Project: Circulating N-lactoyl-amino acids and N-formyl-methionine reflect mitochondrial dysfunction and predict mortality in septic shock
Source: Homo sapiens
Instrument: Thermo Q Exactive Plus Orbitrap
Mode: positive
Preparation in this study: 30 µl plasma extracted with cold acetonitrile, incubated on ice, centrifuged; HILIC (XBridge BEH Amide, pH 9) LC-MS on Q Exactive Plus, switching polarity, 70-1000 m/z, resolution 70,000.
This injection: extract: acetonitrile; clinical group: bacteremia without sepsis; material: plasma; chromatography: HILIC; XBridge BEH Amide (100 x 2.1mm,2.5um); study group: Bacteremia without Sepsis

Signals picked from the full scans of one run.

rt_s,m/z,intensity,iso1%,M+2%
295,188.092,5.0e4,-,-
296,322.157,1.0e6,-,-
296,85.028,9.2e5,-,-
296,300.175,6.4e5,-,-
296,420.015,5.1e5,-,-
296,381.106,3.6e5,-,-
296,397.080,1.8e5,-,-
296,328.067,1.3e5,-,-
296,338.130,1.1e5,-,-
296,839.022,9.6e4,-,-
296,132.066,8.6e4,-,-
296,224.095,8.2e4,-,-
296,189.031,7.2e4,-,-
296,97.040,4.9e4,-,-
296,97.076,4.3e4,-,-
297,441.997,3.4e5,-,-
297,184.091,3.3e5,-,-
297,239.091,3.1e5,-,-
297,244.111,2.9e5,-,-
297,332.110,2.9e5,-,-
297,350.049,2.8e5,-,-
297,463.978,2.5e5,-,-
297,295.000,2.5e5,-,-
297,475.064,2.4e5,-,-
297,295.058,1.9e5,-,-
297,125.071,1.7e5,-,-
297,360.112,1.0e5,-,-
297,245.097,7.9e4,-,-
297,168.096,6.2e4,-,-
298,196.023,1.1e6,-,-
298,188.176,9.5e5,10,-
298,206.136,8.4e5,-,-
298,205.121,7.1e5,-,-
298,182.048,5.2e5,-,-
298,208.139,4.6e5,-,-
298,104.992,3.5e5,-,-
298,316.982,3.1e5,-,-
298,185.960,2.7e5,-,-
298,100.112,2.0e5,-,-
298,228.010,1.5e5,-,-
298,210.160,1.4e5,-,-
298,242.079,1.2e5,-,-
298,249.073,1.2e5,-,-
298,324.221,9.8e4,-,-
298,200.004,8.4e4,-,-
298,321.202,8.0e4,-,-
299,252.115,8.4e5,-,-
299,230.152,1.6e5,-,-
299,184.058,1.4e5,-,-
299,230.133,1.1e5,-,-
299,202.542,7.4e4,-,-
301,167.031,5.1e5,-,-
301,359.124,3.3e5,-,-
301,95.060,2.8e5,-,-
301,430.161,2.1e5,-,-
301,413.083,2.0e5,-,-
301,501.198,1.2e5,-,-
301,334.137,1.0e5,-,-
301,330.098,8.6e4,-,-
302,166.084,1.1e6,-,-
302,233.063,8.3e5,-,-
302,251.136,8.0e5,-,-
302,115.392,5.0e5,-,-
302,228.086,4.9e5,-,-
302,195.074,4.8e5,-,-
302,208.094,4.4e5,-,-
302,197.090,3.8e5,-,-
302,263.067,2.1e5,-,-
303,175.108,9.5e5,-,-
303,211.069,9.2e5,-,-
303,284.149,6.6e5,-,-
303,204.030,5.0e5,-,-
303,395.156,4.7e5,-,-
303,116.755,4.6e5,-,-
303,134.092,3.6e5,-,-
303,199.069,3.6e5,-,-
303,189.087,2.7e5,-,-
303,98.060,2.7e5,-,-
303,309.035,2.6e5,-,-
303,131.082,2.1e5,-,-
303,287.053,1.9e5,-,-
303,203.149,1.8e5,-,-
303,219.047,1.6e5,-,-
303,286.119,1.2e5,-,-
303,232.011,1.0e5,-,-
304,209.062,4.8e5,-,-
304,157.097,4.8e5,-,-
304,350.084,4.4e5,-,-
304,443.165,2.2e5,-,-
304,413.096,1.6e5,-,-
304,541.083,1.4e5,-,-
304,219.019,1.3e5,-,-
304,386.124,1.1e5,-,-
304,288.087,1.0e5,-,-
305,397.122,1.2e6,9,-
305,182.048,1.1e6,-,-
305,116.084,1.0e6,-,-
305,294.155,6.5e5,-,-
305,174.124,5.7e5,-,-
305,118.122,5.2e5,-,-
305,174.087,5.0e5,-,-
305,145.097,4.9e5,-,-
305,648.335,4.4e5,-,-
305,221.063,4.1e5,-,-
305,390.105,3.6e5,-,-
305,396.126,2.4e5,-,-
305,150.000,2.3e5,-,-
305,178.053,2.0e5,-,-
305,359.135,2.0e5,-,-
305,230.114,1.9e5,-,-
305,98.035,1.8e5,-,-
305,305.082,1.7e5,-,-
305,567.277,1.6e5,-,-
305,300.060,1.4e5,-,-
305,170.079,1.3e5,-,-
305,177.087,8.7e4,-,-
306,254.139,9.5e5,-,-
306,165.055,8.8e5,-,-
306,227.083,1.9e5,-,-
306,504.207,1.3e5,-,-
306,303.070,1.2e5,-,-
306,290.076,1.1e5,-,-
306,184.047,1.0e5,-,-
308,225.047,8.0e5,-,-
308,119.016,7.3e5,-,-
308,240.095,7.3e5,-,-
308,203.060,6.4e5,-,-
308,97.028,5.7e5,-,-
308,243.095,4.9e5,-,-
308,218.114,4.8e5,-,-
308,161.128,3.9e5,-,-
308,290.136,3.3e5,-,-
308,509.163,3.0e5,-,-
308,174.957,2.8e5,-,-
308,201.087,2.8e5,-,-
308,384.119,2.8e5,-,-
308,96.044,2.5e5,-,-
308,159.077,2.2e5,-,-
308,247.060,2.1e5,-,-
308,202.956,2.0e5,-,-
308,261.088,2.0e5,-,-
308,331.129,1.5e5,-,-
308,187.079,1.4e5,-,-
308,203.086,1.4e5,-,-
308,128.107,1.2e5,-,-
308,229.544,1.2e5,-,-
308,224.095,1.1e5,-,-
308,394.152,9.0e4,-,-
308,227.044,7.2e4,-,-
308,218.093,6.6e4,-,-
309,204.087,1.0e6,-,-
309,136.076,1.0e6,-,-
309,272.076,9.4e5,-,-
309,168.096,4.9e5,-,-
309,197.053,4.7e5,-,-
309,150.077,4.0e5,-,-
309,221.113,3.7e5,-,-
309,133.061,3.4e5,-,-
309,115.050,3.3e5,-,-
309,123.044,3.0e5,-,-
309,160.025,2.9e5,-,-
309,224.113,2.7e5,-,-
309,299.062,2.6e5,-,-
309,300.175,2.5e5,-,-
309,149.043,2.4e5,-,-
309,126.055,2.3e5,-,-
309,302.073,2.1e5,-,-
309,172.072,1.9e5,-,-
309,203.152,1.8e5,-,-
309,142.086,1.7e5,-,-
309,203.069,1.6e5,-,-
309,386.146,1.6e5,-,-
309,215.983,1.5e5,-,-
309,184.072,1.3e5,-,-
309,87.045,1.3e5,-,-
309,295.158,1.1e5,-,-
309,415.132,1.1e5,-,-
309,172.957,8.9e4,-,-
309,175.119,8.9e4,-,-
309,183.549,8.0e4,-,-
309,261.011,7.9e4,-,-
309,399.126,6.8e4,-,-
309,206.122,6.7e4,-,-
309,95.049,6.4e4,-,-
309,192.087,5.9e4,-,-
310,161.092,1.2e6,-,-
310,132.102,9.9e5,-,-
310,97.028,8.9e5,-,-
310,127.039,7.6e5,-,-
310,163.060,7.4e5,-,-
310,317.056,7.2e5,13,-
310,156.077,6.9e5,-,-
310,151.070,6.2e5,-,-
310,150.058,6.0e5,-,-
310,166.086,5.6e5,-,-
310,102.045,4.3e5,-,-
310,111.055,4.1e5,-,-
310,111.020,4.0e5,-,-
310,130.050,3.9e5,-,-
310,144.066,3.5e5,-,-
